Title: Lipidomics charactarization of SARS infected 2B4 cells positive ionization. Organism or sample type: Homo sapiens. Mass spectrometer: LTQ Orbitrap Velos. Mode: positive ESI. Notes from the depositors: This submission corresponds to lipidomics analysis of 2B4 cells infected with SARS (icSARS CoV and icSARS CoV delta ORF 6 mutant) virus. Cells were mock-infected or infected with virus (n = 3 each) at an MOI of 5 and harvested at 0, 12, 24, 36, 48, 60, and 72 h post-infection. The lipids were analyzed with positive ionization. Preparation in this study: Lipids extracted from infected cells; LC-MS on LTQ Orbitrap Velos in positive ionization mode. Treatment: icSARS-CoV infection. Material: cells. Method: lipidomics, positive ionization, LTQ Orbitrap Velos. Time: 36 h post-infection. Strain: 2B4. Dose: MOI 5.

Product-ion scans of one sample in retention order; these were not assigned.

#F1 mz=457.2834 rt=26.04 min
271.0869 14
272.0867 16
298.3232 3
310.2362 3
327.0834 11
328.1333 24
345.1236 6
383.1075 7
384.1938 11
401.2063 100
421.3632 5
439.3010 12
440.3929 4

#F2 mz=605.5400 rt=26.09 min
135.0383 9
136.0200 4
137.0406 4
149.0489 7
150.0786 3
151.0699 6
163.0927 5
165.0984 5
247.1881 21
248.2057 18
249.1990 5
265.2039 100
266.1982 88
267.1988 24
321.2442 22
322.2390 27
323.2470 9
530.5033 22
531.5135 18
548.5204 5
549.4631 6
587.5411 5

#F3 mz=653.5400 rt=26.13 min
143.0346 9
145.0457 10
157.0232 11
159.0700 11
169.0549 13
171.0681 14
173.0870 10
183.0598 12
185.0886 13
197.0893 10
199.0837 11
201.1073 14
211.0936 9
213.0971 11
265.1845 12
267.1947 14
268.2226 10
294.2103 9
339.2480 11
341.2814 88
342.2832 100
343.2790 17
367.2717 19
368.2495 20
369.2907 10
371.2825 11
597.3881 13
635.5161 13

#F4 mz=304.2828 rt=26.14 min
118.0497 5
122.0502 79
192.1843 4
233.2035 4
234.1074 4
242.2301 4
244.1731 3
248.1642 8
256.2444 100
257.2408 7
258.2810 6
260.2016 5
285.2224 31
286.2494 81
287.1496 29

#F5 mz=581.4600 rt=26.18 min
270.2261 100
271.2129 44
337.1693 6
338.1722 3
371.0105 4
525.3059 10
562.4598 15
563.4557 26

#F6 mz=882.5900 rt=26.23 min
184.1261 19
282.9692 23
284.0677 4
286.9599 8
508.5212 9
522.4338 5
571.3503 6
572.4523 6
577.5697 6
600.4913 5
603.5930 7
621.5667 12
622.5511 35
623.5420 15
627.6054 8
640.5668 5
641.4540 4
658.6831 5
669.5535 7
687.6187 6
697.6040 9
784.6849 6
838.5334 5
846.6304 9
847.5975 10
854.5897 16
864.5082 100
865.4979 34

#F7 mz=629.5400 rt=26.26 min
203.1146 4
269.2081 5
270.2001 6
341.3093 63
342.2968 100
343.2874 50
344.2277 3

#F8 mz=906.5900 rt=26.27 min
184.0572 11
283.2092 9
291.3381 7
297.2369 10
429.3340 15
546.4349 7
578.6404 12
630.6801 6
639.5237 6
646.6541 37
667.0667 7
710.6176 8
721.4426 18
755.5971 29
759.5299 7
765.6390 8
776.5114 6
777.4733 21
815.7485 15
847.6876 7
850.5249 7
870.8210 14
872.2006 7
877.6088 13
882.5262 9
888.6398 100
889.6621 60
897.7100 7

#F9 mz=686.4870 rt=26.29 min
175.1069 9
193.1089 8
211.1208 4
228.1345 100
228.7514 5
347.1581 5
403.2166 16
459.2982 27
613.4105 5
669.4832 52

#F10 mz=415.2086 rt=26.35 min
119.0612 100
127.0124 7
133.0322 6
247.0718 3
277.0817 8
279.1151 4
295.1107 27
299.2238 12
359.2519 9
397.2739 6

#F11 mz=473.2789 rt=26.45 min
211.0508 7
305.0921 15
327.2276 3
361.1547 69
373.2691 5
417.2166 100
427.3159 13
473.2814 4

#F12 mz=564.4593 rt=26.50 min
270.2508 100
321.1810 21
546.4738 45

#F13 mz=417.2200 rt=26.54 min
119.0850 9
120.0883 6
211.0508 17
305.0920 47
361.1544 100
417.2159 75

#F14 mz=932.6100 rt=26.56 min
286.8986 61
287.8956 12
477.3560 7
525.3627 7
581.4081 7
627.6169 49
635.4043 11
650.5879 7
672.4913 13
674.6089 7
690.6394 7
691.3383 21
729.5065 9
736.4689 8
747.4393 19
785.4435 21
802.4927 7
803.4772 9
841.6923 11
859.6864 10
876.5831 20
896.6635 12
897.7141 15
903.6378 15
904.5879 7
914.6380 100
915.6956 18
932.6152 68

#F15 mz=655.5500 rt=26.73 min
143.0309 24
145.0624 34
157.0454 27
159.1006 35
171.0630 38
172.0572 25
173.0846 32
185.1101 41
186.0996 23
199.1400 33
201.1302 48
213.1222 38
214.1299 26
267.2315 37
268.2359 32
296.2272 23
313.2343 24
314.2272 25
341.3094 92
342.3010 94
369.2839 70
370.2864 100
371.2847 33
521.4663 31
581.5376 25
599.3978 53
637.5730 45
638.3522 38

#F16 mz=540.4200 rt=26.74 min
167.1058 2
195.1370 5
270.2777 68
271.2811 14
272.2842 3
281.1732 4
288.2880 11
289.2918 3
295.1882 3
296.1919 4
316.2831 4
340.2099 2
345.2851 2
357.2447 3
358.2200 6
484.3607 14
521.4370 17
522.4072 12
540.4185 100

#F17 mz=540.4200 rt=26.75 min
195.0682 3
270.2563 83
271.2459 24
272.2403 5
281.1475 9
288.2635 18
289.2790 4
295.1665 3
296.1628 4
304.2677 3
316.2626 10
344.2552 7
345.2668 6
358.2060 9
414.3677 4
466.3356 5
484.3669 45
494.4387 3
496.4601 3
521.4930 49
522.4248 100
523.3939 18

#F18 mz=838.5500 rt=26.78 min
627.5696 12
651.5735 9
652.6206 14
653.5641 100
654.3005 3
820.6192 3

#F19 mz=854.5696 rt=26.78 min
184.0725 100
259.1680 16

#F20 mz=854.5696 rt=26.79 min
184.0198 46
203.0192 5
259.1148 45
391.3046 7
419.2617 6
526.4403 9
544.3484 100
570.3665 4
577.4931 7
579.4800 9
597.4374 6
628.6017 15
649.5675 6
655.5881 58
669.6157 14
713.4959 8
756.6110 11
781.4031 5
794.6151 10
795.7366 6
796.6315 8
799.4865 14
818.6111 10
819.5266 10
820.1680 4
835.5591 9
836.6179 79
837.5570 37

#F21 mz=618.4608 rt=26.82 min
184.0458 7
265.2053 12
266.2245 4
279.2687 16
280.3468 5
315.1215 4
316.3402 4
328.2765 7
335.3386 4
337.2116 5
341.3170 12
342.3110 16
343.2753 13
363.2445 9
489.3636 9
513.4342 5
531.3600 65
543.4589 7
544.4919 7
545.4041 13
558.5052 5
562.4344 14
582.4024 6
583.4016 15
599.5916 10
600.4942 100
601.4132 45
609.4681 5

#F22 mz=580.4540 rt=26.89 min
270.2250 100
271.2000 3
337.1188 9
547.4653 3
562.4288 28
563.4158 3

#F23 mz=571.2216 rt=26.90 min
197.1298 17
340.0045 11
514.4841 3
515.3140 11
552.4508 4
554.0709 100

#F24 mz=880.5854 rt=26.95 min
184.0370 25
552.5374 13
570.4087 71
583.6130 9
603.5983 6
620.4775 5
621.5186 17
627.5142 5
651.6894 5
738.4166 6
739.6660 7
740.6288 5
751.5194 5
782.6566 10
793.6577 49
794.4645 9
820.6808 9
822.4590 5
824.8807 10
834.5870 5
836.8826 10
844.8389 12
851.9938 8
854.0008 6
862.5370 100
863.7230 20
864.9981 5
872.0151 8

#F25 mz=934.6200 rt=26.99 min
282.9821 20
605.6159 3
652.6161 9
654.6410 4
673.5568 22
674.5679 100
675.7463 3
676.6569 7
692.6159 8
731.5110 4
749.4959 6
878.6840 8
898.7766 8
899.7090 4
905.7158 4
916.6285 33
917.4715 5
926.9457 6

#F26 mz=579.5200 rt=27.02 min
239.1619 3
265.2099 5
266.2137 6
270.2539 100
337.1619 8
523.3591 6
561.4304 5
562.4625 34
579.5267 33

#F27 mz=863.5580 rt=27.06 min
184.0009 6
510.4226 23
511.4476 39
539.3209 6
579.3640 4
603.5656 27
648.4619 4
649.5798 10
651.6445 6
652.5826 34
653.5454 4
677.7172 12
678.5739 100
819.7007 9
827.6534 14
828.6310 3
834.6890 5
845.6345 75
846.5994 8
863.5662 14

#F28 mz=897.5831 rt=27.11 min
203.1057 4
219.1732 14
259.1681 100
897.5828 93

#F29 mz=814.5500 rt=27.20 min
603.5835 5
627.6086 11
628.6312 17
629.5786 100
630.3038 4
796.6221 5

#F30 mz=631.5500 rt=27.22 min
145.0341 11
161.0594 9
163.0738 17
164.0861 9
173.0746 8
175.0678 10
187.0852 9
189.0975 12
201.1121 9
203.1015 9
267.2135 20
268.2167 19
271.1865 15
272.1826 16
289.1992 22
290.2125 24
327.2626 9
328.2518 11
341.2750 19
342.2787 20
343.2831 11
345.2490 70
346.2483 100
347.2598 23
556.5329 22
557.5080 9
574.5522 11
631.5500 87

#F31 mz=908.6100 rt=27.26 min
281.0385 10
283.0521 21
287.0587 8
494.5532 6
612.5043 5
623.4476 6
626.6968 16
628.6583 27
647.6980 14
648.5264 100
649.5400 14
650.6432 66
652.4353 7
679.4965 6
683.6003 6
695.7636 6
705.5701 7
712.7077 13
750.5020 5
817.5056 8
835.4945 9
850.7031 5
852.7338 9
872.9423 12
873.7118 17
879.7216 66
890.6252 70
891.5596 18

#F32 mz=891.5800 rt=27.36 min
341.3401 3
345.2763 5
505.3115 6
507.2677 5
539.4375 4
567.3192 4
607.4407 7
609.6094 4
611.3911 3
629.5391 30
630.5914 34
631.5999 100
639.3762 4
649.8315 5
653.4745 3
706.6353 9
762.6469 4
831.6453 8
835.5776 4
855.7540 4
856.7237 3
862.6524 12
873.5901 43
874.5945 13
891.5776 18

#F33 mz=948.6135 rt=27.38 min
275.2433 4
527.3395 7
545.3185 8
583.5382 3
629.6155 23
637.3878 5
652.1283 5
653.5345 3
672.4901 4
688.6033 7
745.4748 6
763.3732 22
801.5614 25
819.5137 100
857.5803 19
874.9286 6
875.5654 25
892.6618 8
912.6227 5
913.6769 23
930.7177 28
931.8038 41

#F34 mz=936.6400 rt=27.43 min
282.9669 8
528.3439 4
639.3691 4
654.6120 3
675.5343 6
676.5715 40
677.4224 5
693.4244 5
694.4193 21
695.3864 25
732.4268 12
733.4417 27
749.6102 12
750.4756 59
751.4341 100
788.5715 5
789.5458 13
806.5982 11
807.4978 28
845.6686 10
863.7098 7
901.6838 23
918.7335 4

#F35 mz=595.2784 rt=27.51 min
239.1876 36
321.9706 25
539.3458 5
577.4485 15
578.2593 100

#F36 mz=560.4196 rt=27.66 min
222.1100 4
239.1682 4
251.2250 11
270.2224 5
279.3470 3
287.2004 4
291.2824 6
301.2492 6
397.4383 3
417.3130 7
447.4453 6
455.3538 4
458.3546 6
473.3680 6
486.4069 4
500.4789 15
501.3148 5
502.8636 4
504.4030 72
514.4672 14
518.4437 5
522.5151 6
524.5006 10
525.4058 8
530.5283 4
542.4528 100
543.3860 60
552.0363 7

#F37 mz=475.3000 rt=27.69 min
251.0454 9
305.1287 4
306.1318 12
307.1087 42
361.1899 10
362.1943 68
363.1974 100
418.2575 6
419.2259 19
419.2680 15

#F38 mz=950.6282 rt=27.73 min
543.3848 4
597.1735 6
653.2798 26
690.7720 3
691.4689 7
709.3185 92
747.4156 21
765.3585 100
803.5203 9
821.3665 17
859.6168 5

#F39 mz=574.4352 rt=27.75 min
288.3281 6
315.2807 6
319.1257 100
375.1590 48
411.4260 9
413.2739 6
427.3502 14
441.4725 14
445.2823 25
455.4472 19
476.4646 5
482.3972 5
500.4054 14
501.3494 10
514.4807 7
515.2656 10
517.3575 9
518.2990 86
519.1433 7
528.5763 11
529.3599 8
532.4399 7
538.5848 10
539.4669 25
546.4032 14
556.3962 72
557.4022 43
565.5963 9

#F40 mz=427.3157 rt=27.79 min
327.2124 100
328.1702 5
345.2074 6
371.2309 15
397.3043 15
409.3166 24
410.2850 3

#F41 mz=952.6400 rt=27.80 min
598.1837 4
599.2836 4
653.3215 5
654.3342 17
655.3095 20
692.4611 19
693.4438 8
709.3160 14
710.3546 65
711.3513 73
712.1260 4
748.4179 12
749.4256 22
765.5695 10
766.4450 55
767.4227 100
804.5079 3
805.4866 9
822.3957 7
823.5529 13
861.6033 7
917.6237 3
934.6750 6

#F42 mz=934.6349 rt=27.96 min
527.3713 9
583.4074 5
637.3563 5
639.4857 4
674.5729 3
675.3818 5
693.3254 29
731.4317 23
749.3704 100
787.5632 12
805.3761 27
843.5434 9
861.4268 6
899.6122 15

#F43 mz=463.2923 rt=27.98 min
327.2291 1
363.2041 25
427.3161 15
433.2822 2
445.2818 1
463.2922 100

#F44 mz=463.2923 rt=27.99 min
363.1780 100
407.2328 12
427.3079 73
433.2754 13
445.2805 19

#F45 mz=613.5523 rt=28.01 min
131.0342 5
155.1514 5
157.0973 9
169.1705 6
171.0484 11
173.0587 6
175.1341 5
183.1232 5
185.0496 6
187.0664 5
199.0757 11
201.1022 7
203.1185 31
213.1352 5
241.1393 7
253.2573 13
269.1681 100
271.2114 18
287.1887 27
309.2603 28
325.2624 5
327.2563 65
343.2160 7
345.2719 5
381.3050 16
557.3061 26
595.4318 29
596.4456 13

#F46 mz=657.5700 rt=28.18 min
145.0131 17
159.0328 15
171.0456 12
173.0584 12
175.0678 11
201.0592 19
203.0951 34
204.0810 22
215.1025 18
216.0732 13
229.1029 12
267.1989 19
268.1873 16
297.1822 15
298.1767 21
315.2115 15
316.2139 17
341.2580 52
342.2577 64
343.2451 13
354.2366 12
371.2430 59
372.2400 100
373.2480 20
582.5312 17
601.3997 14
639.4886 23
640.3620 13

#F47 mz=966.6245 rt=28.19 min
613.2816 20
651.4089 3
669.2683 47
707.3851 7
725.2782 100
763.4323 11
780.8004 6
781.4431 69
819.6140 10
836.9749 3
837.7061 5
948.5750 8
949.6739 5

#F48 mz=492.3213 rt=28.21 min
210.1674 5
270.2298 4
286.2106 8
288.3260 4
419.3396 3
435.2332 5
436.2579 39
473.4475 4
474.4044 30
475.3076 100
483.1964 4

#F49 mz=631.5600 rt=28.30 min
265.2209 7
271.1992 7
272.2041 7
293.2541 9
341.2968 74
342.2880 100
343.2742 31
345.2726 7
346.2529 11
349.2853 5
557.5388 5
575.4293 4
613.4921 6
631.5648 25

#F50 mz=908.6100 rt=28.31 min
283.0056 26
284.1018 8
551.3614 7
570.4276 10
625.5211 8
626.6628 16
628.6302 11
647.6784 11
648.5258 93
649.5590 10
650.6250 35
666.4921 12
674.4825 7
712.6572 9
767.7811 7
774.5193 7
817.6061 7
835.5454 8
836.5803 8
852.6749 8
862.6227 9
864.7079 7
872.7548 12
873.6075 15
879.7410 40
890.6375 100
891.6797 31
904.1236 7

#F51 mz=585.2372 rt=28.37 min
211.1469 24
339.9732 16
568.1484 100
